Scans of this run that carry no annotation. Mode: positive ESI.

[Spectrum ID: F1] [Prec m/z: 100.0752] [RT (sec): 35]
m/z,intensité
100.0752,999
97.0229,22
85.0837,16
83.0475,23
//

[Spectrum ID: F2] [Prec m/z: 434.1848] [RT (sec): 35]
m/z,intensité
434.1870,999
416.1237,54
415.1886,68
414.1353,81
405.2482,66
393.0232,83
392.1833,49
374.1766,90
343.0072,51
326.2091,66
326.1873,59
325.1542,64
323.1525,117
319.0745,64
315.1039,59
308.9743,71
276.1161,83
274.1385,54
271.1668,51
270.0457,73
268.9809,88
262.0934,49
257.1915,68
256.0593,44
253.9381,46
235.0578,88
211.0211,46
207.0149,100
198.1557,51
197.0706,51
196.0969,64
189.0122,66
171.0675,71
169.0930,46
96.0407,59
89.1058,81
//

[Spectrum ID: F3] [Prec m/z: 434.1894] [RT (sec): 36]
m/z,intensité
434.1880,999
418.1792,65
406.0486,83
388.0145,74
376.1732,85
363.1019,68
347.1672,91
333.0458,71
328.1135,68
327.1988,100
323.1568,74
322.0219,60
316.0481,77
315.1352,68
306.0630,85
294.1126,51
285.1133,77
277.1789,74
268.9960,54
256.1337,51
254.9665,71
252.0876,63
238.1032,54
231.1166,77
226.9273,85
222.0802,83
202.0381,65
201.0639,60
199.1112,68
194.0858,85
184.1042,71
179.1194,83
169.0955,54
168.9834,57
148.0788,51
118.0851,68
//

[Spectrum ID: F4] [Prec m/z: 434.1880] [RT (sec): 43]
m/z,intensité
434.1901,999
432.2197,32
432.1813,61
417.1579,32
410.1609,44
399.1588,29
397.0448,40
376.9753,28
375.1732,42
363.9801,35
347.1762,35
334.0972,33
321.0112,32
308.1559,31
304.1133,28
272.1291,32
246.1298,29
244.1886,31
240.1677,37
239.1611,32
235.0537,31
215.0840,31
202.0665,42
201.1490,45
201.0977,46
201.0675,82
190.0868,54
182.1290,33
172.0856,32
169.0961,125
166.0853,137
159.0596,39
154.9382,33
141.0992,46
123.0466,35
120.0778,66
//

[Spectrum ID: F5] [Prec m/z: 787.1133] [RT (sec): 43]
m/z,intensité
623.0335,123
622.0281,999
541.0190,23
540.0039,104
413.9790,21
393.9706,41
331.9603,30
210.0494,24
120.0799,20
//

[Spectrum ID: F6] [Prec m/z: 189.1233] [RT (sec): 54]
m/z,intensité
189.1259,643
171.1138,51
171.0852,46
171.0625,60
170.0902,85
168.0588,73
167.9788,101
165.9925,73
147.9595,55
146.0385,69
145.0426,80
144.0423,55
143.1183,987
142.0849,73
132.1009,999
129.0997,53
128.0648,53
128.0456,90
125.9672,60
121.9592,48
116.0468,51
115.0735,69
87.0986,51
86.0945,243
//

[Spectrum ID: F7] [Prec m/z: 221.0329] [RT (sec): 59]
m/z,intensité
214.7612,289
204.1202,165
203.1080,207
203.0273,289
202.1070,248
202.0842,182
186.0870,231
184.0981,719
179.1095,305
174.0948,207
156.1404,289
135.0520,182
124.0780,281
119.0517,215
117.0396,256
116.0333,405
113.0586,165
90.0550,999
84.9595,198
83.0527,248
//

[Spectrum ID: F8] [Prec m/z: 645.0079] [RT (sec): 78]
m/z,intensité
645.0082,999
642.0021,576
606.9951,389
592.7435,271
537.0258,457
523.8934,440
479.0191,423
473.2759,322
472.1704,593
437.1250,339
405.0307,372
394.8378,440
384.0951,372
364.1120,423
352.0748,610
336.0992,271
331.9541,372
329.0357,508
327.0790,339
308.8689,474
272.8260,271
247.0566,288
245.0293,508
235.0396,542
139.0691,423
//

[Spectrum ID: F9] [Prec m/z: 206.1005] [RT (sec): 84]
m/z,intensité
189.0685,67
188.0708,999
159.0930,59
147.0641,33
146.0584,271
144.0811,56
143.0734,41
132.0791,56
118.0647,114
117.0588,27
//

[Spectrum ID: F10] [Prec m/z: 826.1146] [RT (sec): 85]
m/z,intensité
734.0540,54
697.6927,47
645.0325,49
644.0379,43
635.4559,41
627.0105,73
625.9472,41
624.0206,54
623.0315,169
622.0307,999
621.9152,43
609.5638,51
605.0018,41
562.0104,51
505.0542,41
498.9516,47
390.0024,54
353.9978,66
353.9642,64
342.8591,66
331.9544,60
301.9731,56
284.0246,41
243.9341,51
240.0289,51
225.9235,79
208.9229,66
206.0977,62
205.0995,431
203.1160,45
191.9565,58
188.0702,150
186.0110,47
146.0615,64
143.0727,62
118.0667,47
//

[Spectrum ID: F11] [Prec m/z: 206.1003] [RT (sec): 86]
m/z,intensité
189.0739,134
188.0705,999
170.0577,26
159.0906,105
147.0636,36
146.0601,270
144.0807,105
143.0724,44
132.0799,39
119.0682,23
118.0643,73
//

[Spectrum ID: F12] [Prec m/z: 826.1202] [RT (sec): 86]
m/z,intensité
752.5718,41
722.9977,38
705.9664,41
645.0156,38
644.0135,58
625.1323,41
623.0272,272
622.0331,999
580.2064,44
575.9502,46
540.0959,55
540.0108,84
517.9944,38
498.0180,41
485.0913,44
475.9911,77
455.9815,36
414.9500,39
350.0284,50
331.9568,50
331.2805,36
274.9284,36
248.9779,44
248.9102,43
247.9374,72
245.9415,50
241.9459,36
221.9357,44
206.1020,67
205.0985,204
203.1258,50
202.9780,44
189.0677,44
188.0689,272
160.0958,39
146.0593,75
//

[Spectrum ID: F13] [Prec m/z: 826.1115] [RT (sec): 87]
m/z,intensité
784.9780,35
713.9043,34
674.1245,28
645.0168,33
644.9532,34
624.0314,29
623.0315,143
622.9914,30
622.0288,999
586.9117,44
541.0157,28
529.9152,35
477.9884,48
457.4954,36
424.9373,38
414.9850,43
391.9623,29
391.1216,39
354.9499,28
351.9650,38
331.9609,60
302.1701,31
290.9328,28
288.9406,54
274.9316,36
250.9135,38
247.9442,35
245.9269,30
218.0100,30
206.0949,93
205.0978,332
201.0455,29
189.0724,38
188.0726,161
147.0599,29
146.0706,35
//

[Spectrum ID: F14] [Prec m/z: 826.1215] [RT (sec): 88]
m/z,intensité
705.1058,28
668.9083,27
644.0112,85
642.7300,25
625.8315,31
623.0352,207
622.9821,25
622.0295,999
621.9530,65
621.8766,33
620.1375,26
558.9913,28
540.0149,39
539.9692,25
518.5435,27
496.4715,27
438.8679,25
414.9536,27
395.9597,42
391.9575,24
359.2409,32
352.9620,25
311.9558,32
263.9438,25
253.0757,30
247.9398,40
206.1002,62
205.0973,330
204.0692,27
188.0694,245
188.0447,34
170.0632,28
159.0812,30
145.0871,27
132.0983,27
116.0614,25
//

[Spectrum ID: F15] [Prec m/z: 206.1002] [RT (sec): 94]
m/z,intensité
189.0734,99
188.0707,999
170.0603,52
159.0919,82
147.0619,21
146.0599,424
144.0799,103
143.0718,27
142.0648,29
132.0814,66
130.0641,22
118.0648,120
115.0526,23
//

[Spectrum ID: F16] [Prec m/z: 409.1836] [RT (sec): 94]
m/z,intensité
402.8620,53
381.0393,53
374.9302,63
355.0734,87
347.1817,69
318.8684,58
281.1086,53
269.1071,61
268.0672,66
231.1377,66
207.8023,61
206.0990,182
205.0985,727
203.0749,45
189.0706,108
188.0699,999
173.0086,127
170.0609,69
160.0869,45
149.0216,48
146.0567,219
130.0708,69
123.0817,63
//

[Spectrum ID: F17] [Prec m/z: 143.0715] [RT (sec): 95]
m/z,intensité
143.0728,999
131.9694,259
120.0229,158
118.9448,164
115.0555,177
98.9710,126
97.9689,164
//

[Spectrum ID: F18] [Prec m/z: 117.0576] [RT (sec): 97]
m/z,intensité
85.0548,783
76.0730,675
75.0264,999
74.9244,459
//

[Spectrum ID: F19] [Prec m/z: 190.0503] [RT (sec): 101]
m/z,intensité
190.0514,999
171.0683,56
162.1000,99
161.9729,45
150.0808,104
147.0639,240
146.0596,121
145.0921,54
144.0779,59
143.0717,144
131.9747,71
129.0558,54
128.0477,48
121.0398,56
119.9750,51
118.0611,76
116.9661,59
112.9454,73
//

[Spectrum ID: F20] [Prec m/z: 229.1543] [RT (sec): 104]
m/z,intensité
229.1520,653
226.8961,100
214.0509,67
213.1567,47
212.0908,76
211.1131,53
207.0544,67
204.9736,100
204.9551,88
192.1054,88
187.0750,76
186.9540,105
183.9501,108
155.0759,53
148.9799,105
147.9633,79
145.9322,82
142.1265,53
138.9726,141
132.0999,103
128.9554,67
121.0340,79
117.0758,79
116.0709,999
114.9724,91
112.0475,73
89.9387,85
86.0969,363
//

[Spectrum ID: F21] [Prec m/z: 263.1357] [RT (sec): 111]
m/z,intensité
263.1348,279
261.1312,999
258.9097,30
257.0227,31
230.9091,27
220.9349,47
206.9738,28
204.1161,27
182.0550,34
176.1068,30
133.0352,37
130.0866,64
//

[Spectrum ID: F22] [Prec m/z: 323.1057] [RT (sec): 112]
m/z,intensité
323.1023,78
321.1521,71
310.9942,169
306.1402,71
305.0058,78
300.9846,65
295.1156,78
288.9057,68
287.9622,117
285.0713,65
279.1059,68
279.0301,88
278.1497,75
278.1082,172
277.0957,999
256.9748,65
254.0326,68
253.8880,65
251.0785,208
248.0396,88
246.0563,114
245.0610,68
239.0182,68
228.9305,81
225.0644,214
214.0893,97
210.8681,65
208.0592,75
207.0555,308
189.0405,97
188.1059,84
163.0264,114
163.0102,81
146.0447,117
145.0170,88
107.0508,65
//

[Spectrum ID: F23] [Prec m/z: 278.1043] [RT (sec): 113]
m/z,intensité
276.1133,999
275.1077,203
248.9150,195
248.0410,244
246.0102,252
244.1027,244
236.0647,219
233.0842,179
233.0401,244
231.1155,203
212.0068,244
209.0662,211
204.9927,171
202.0952,154
201.9786,268
199.0950,227
198.0786,203
176.1268,211
169.1158,260
168.0731,487
166.0851,374
162.0854,138
161.1306,260
160.0547,317
110.0713,195
//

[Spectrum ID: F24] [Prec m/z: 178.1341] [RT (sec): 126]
m/z,intensité
161.1062,999
155.0443,653
149.1081,999
136.0781,571
132.0258,632
131.9736,612
126.9716,551
121.0606,510
119.0855,490
119.0476,367
116.0739,816
104.0558,653
98.9766,530
91.0555,999
83.0883,673
//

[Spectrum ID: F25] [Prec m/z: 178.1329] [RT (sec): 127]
m/z,intensité
176.0919,934
174.9603,369
171.9639,651
155.1124,565
155.0819,608
149.1054,999
146.9616,347
121.0608,543
119.0436,500
109.0940,391
//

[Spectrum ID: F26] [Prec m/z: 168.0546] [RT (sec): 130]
m/z,intensité
168.0547,999
163.0278,72
149.1120,44
148.0589,79
147.0390,49
146.0438,114
143.9922,58
139.0566,44
136.0990,45
133.0331,58
126.0458,45
113.0376,82
97.9899,51
84.9616,101
//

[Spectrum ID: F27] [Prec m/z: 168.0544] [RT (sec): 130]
m/z,intensité
168.0542,999
164.0158,30
163.0264,22
162.0107,23
159.0293,26
158.9729,64
155.0424,33
148.0567,40
147.0360,63
146.1067,36
144.9641,41
139.0531,211
135.0514,34
134.0276,30
133.0199,22
117.9638,25
111.0346,21
109.1036,31
100.9874,29
//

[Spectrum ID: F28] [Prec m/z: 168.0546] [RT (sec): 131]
m/z,intensité
168.0550,999
148.0595,127
143.9969,165
139.0511,80
138.9929,80
135.0434,40
133.0325,77
126.0453,105
102.9677,80
100.9925,67
93.0335,52
84.9614,150
//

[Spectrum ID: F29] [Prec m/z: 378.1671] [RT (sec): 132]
m/z,intensité
378.1664,531
366.9899,62
335.1782,383
334.1781,999
334.0139,82
325.1466,66
316.1655,64
316.0955,74
311.0315,64
291.1852,171
290.1879,400
290.1525,169
289.1524,795
273.1640,117
263.1210,62
261.1267,62
249.0590,60
249.0419,60
246.1702,249
246.0924,62
245.1658,898
231.1214,70
216.0868,66
205.1023,87
204.0856,64
201.1068,58
191.0071,62
188.0887,136
187.0863,196
186.1243,62
156.0757,93
146.0931,138
131.0615,64
130.0678,89
118.0662,66
111.0904,68
//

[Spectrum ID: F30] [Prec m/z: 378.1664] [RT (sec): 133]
m/z,intensité
378.1669,483
376.2371,47
376.1442,119
373.0974,86
361.1147,56
336.1895,79
335.1828,214
334.1765,999
291.1848,59
290.1848,298
290.1605,142
289.1544,503
275.0286,40
273.1751,60
266.8282,40
246.1616,59
245.1660,341
243.1985,42
243.1752,40
232.1521,57
230.1081,52
221.0937,60
216.0874,69
201.1160,47
187.1222,76
187.0859,125
183.9810,46
181.1180,53
175.0856,46
166.0684,62
161.1093,73
159.0945,165
144.0763,46
142.0697,73
130.0659,80
109.0662,49
//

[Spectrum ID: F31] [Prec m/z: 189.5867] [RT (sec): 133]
m/z,intensité
187.1280,372
185.0676,407
174.1090,383
173.0907,372
170.0624,186
167.9594,197
167.0868,999
166.1213,197
163.0138,197
161.1102,232
159.0901,209
156.0727,209
139.0870,372
130.0697,325
130.0186,244
128.0639,302
128.0468,314
122.0903,314
114.0805,314
113.0687,662
108.0611,372
82.0697,511
//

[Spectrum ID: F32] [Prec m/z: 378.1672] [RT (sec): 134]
m/z,intensité
376.1947,148
369.6971,45
359.1321,47
355.0813,56
338.0680,43
335.1843,148
334.1750,999
333.1555,39
332.1514,40
330.1889,45
318.1220,51
317.1592,42
317.0858,45
291.1891,88
290.1677,183
289.1523,394
286.1367,50
273.1560,45
263.0702,60
260.8747,53
259.0123,103
246.1604,51
246.0936,55
245.1649,309
227.1285,40
215.1505,39
212.9944,45
202.9967,63
200.1441,45
173.0968,55
170.0621,71
169.9287,66
167.9765,40
149.0927,42
147.1019,58
146.0989,43
//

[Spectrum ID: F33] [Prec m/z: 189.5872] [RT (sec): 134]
m/z,intensité
187.0879,200
187.0524,263
185.0691,221
183.1043,168
178.0493,242
172.0878,284
171.0273,179
167.0858,999
166.8595,242
166.0722,252
154.0600,410
148.8709,210
146.0979,200
145.0780,252
139.9806,210
139.0842,315
133.9737,189
131.1248,263
131.0748,368
123.0762,242
114.0809,347
113.0733,421
//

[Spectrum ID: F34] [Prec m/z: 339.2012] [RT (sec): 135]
m/z,intensité
339.2056,999
337.1010,35
323.1848,41
322.1788,102
321.1318,44
319.1544,38
307.0888,36
297.1807,36
291.0704,38
281.1619,35
280.1537,283
279.1731,36
252.1286,49
235.1285,39
234.1278,78
216.9023,52
213.8873,46
209.0818,163
208.1006,42
204.0786,36
201.0570,38
197.1039,33
196.0652,36
190.1289,35
181.0972,39
176.0677,35
167.1048,49
167.0699,402
167.0109,49
166.0505,41
158.0825,44
123.0452,49
116.0893,36
115.0855,71
114.1064,52
101.1066,45
//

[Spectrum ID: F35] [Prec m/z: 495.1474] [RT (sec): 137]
m/z,intensité
495.1488,999
492.5215,110
492.1451,100
480.1784,79
477.1347,96
466.1387,72
433.0366,83
426.1100,155
418.0438,96
417.3684,90
413.1776,93
413.1133,72
396.2057,72
395.2105,69
375.2116,176
374.0624,72
365.0849,103
350.0834,110
345.0916,141
338.2290,69
328.9872,76
285.0509,69
274.1205,79
270.9529,86
268.0868,107
264.1427,83
256.0945,107
236.1123,86
229.1460,90
223.0994,76
223.0523,69
213.1557,83
200.1174,152
176.9326,131
146.0893,138
119.0865,86
//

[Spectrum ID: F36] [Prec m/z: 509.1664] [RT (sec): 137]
m/z,intensité
509.1617,999
507.1064,75
506.3110,79
485.1218,85
459.2090,85
446.2297,75
428.1826,72
423.8550,111
394.1913,75
386.0497,85
374.1727,111
368.1614,88
362.1054,88
354.1338,72
347.1264,95
344.1255,75
331.1117,82
323.0282,108
289.0377,82
288.0067,72
283.1071,118
277.0872,82
270.0441,79
250.0948,69
234.0840,75
227.1451,72
225.0464,72
200.1248,82
190.0755,98
188.9958,102
186.0553,102
180.1341,98
178.0637,111
166.0542,92
129.0661,92
120.0804,102
//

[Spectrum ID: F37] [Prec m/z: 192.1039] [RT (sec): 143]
m/z,intensité
192.1029,999
176.0699,98
174.1150,86
173.0635,68
167.9726,53
166.9921,62
163.0236,92
160.0823,100
144.0354,98
143.9746,71
139.9831,56
135.0457,71
133.1035,83
132.0575,62
131.0660,53
//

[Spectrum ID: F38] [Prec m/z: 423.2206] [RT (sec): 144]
m/z,intensité
423.2186,999
421.2109,66
420.2206,56
406.1490,56
405.1847,54
400.6936,79
385.1554,60
357.0797,66
340.1853,60
338.1798,48
331.2168,52
309.0952,52
306.0526,62
305.1095,72
301.1117,62
300.0762,66
295.0074,67
275.0505,56
267.1411,64
264.1237,52
257.0964,72
254.9760,67
251.0811,50
222.9961,58
222.0860,54
213.1209,58
210.0733,56
207.0460,50
203.0687,46
196.0889,56
183.0224,56
174.0934,46
160.0664,60
153.1254,67
144.0773,75
84.0812,60
//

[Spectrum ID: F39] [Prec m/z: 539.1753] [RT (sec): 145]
m/z,intensité
539.1827,999
537.2015,66
537.1567,51
496.2644,47
493.2653,72
474.2314,80
425.1267,58
421.0509,74
420.8491,74
419.2200,99
399.0390,74
395.2612,49
390.1815,62
377.1471,47
372.1761,45
363.0985,45
341.8741,47
341.0905,47
335.0832,47
324.1630,49
305.2555,45
305.1139,49
304.8459,60
302.9189,64
283.1198,45
279.1510,62
253.9204,55
251.9550,58
251.9275,60
243.0162,56
219.0812,45
210.1163,53
209.9100,45
151.0716,76
146.0637,55
107.0612,74
//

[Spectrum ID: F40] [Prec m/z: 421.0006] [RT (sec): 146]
m/z,intensité
421.0007,891
419.2623,55
419.0047,999
418.9314,64
418.6760,38
408.1564,46
403.1806,39
402.7025,39
402.2849,44
399.1412,42
393.0908,36
385.1119,44
382.8591,57
377.1815,52
366.6613,72
359.2131,44
351.8618,41
341.0691,44
300.9230,38
289.0525,44
266.1202,38
254.9634,52
253.1324,39
252.0431,42
240.9836,72
238.9833,134
230.0658,60
224.0196,49
221.0168,180
203.9936,41
198.9930,46
167.1191,46
164.0211,36
161.1150,52
147.0001,90
117.0112,36
//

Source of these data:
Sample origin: Homo sapiens
Acquired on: maXis impact HD
Study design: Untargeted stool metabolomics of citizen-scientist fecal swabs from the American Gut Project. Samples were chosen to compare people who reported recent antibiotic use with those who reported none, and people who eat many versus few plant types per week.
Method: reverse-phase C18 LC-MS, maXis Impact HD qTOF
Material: stool (fecal swab)
Extract: 90% ethanol-water
Project: American Gut Phase 1 - Metabolomics
Keywords: human, stool, fecal, metabolome
Repository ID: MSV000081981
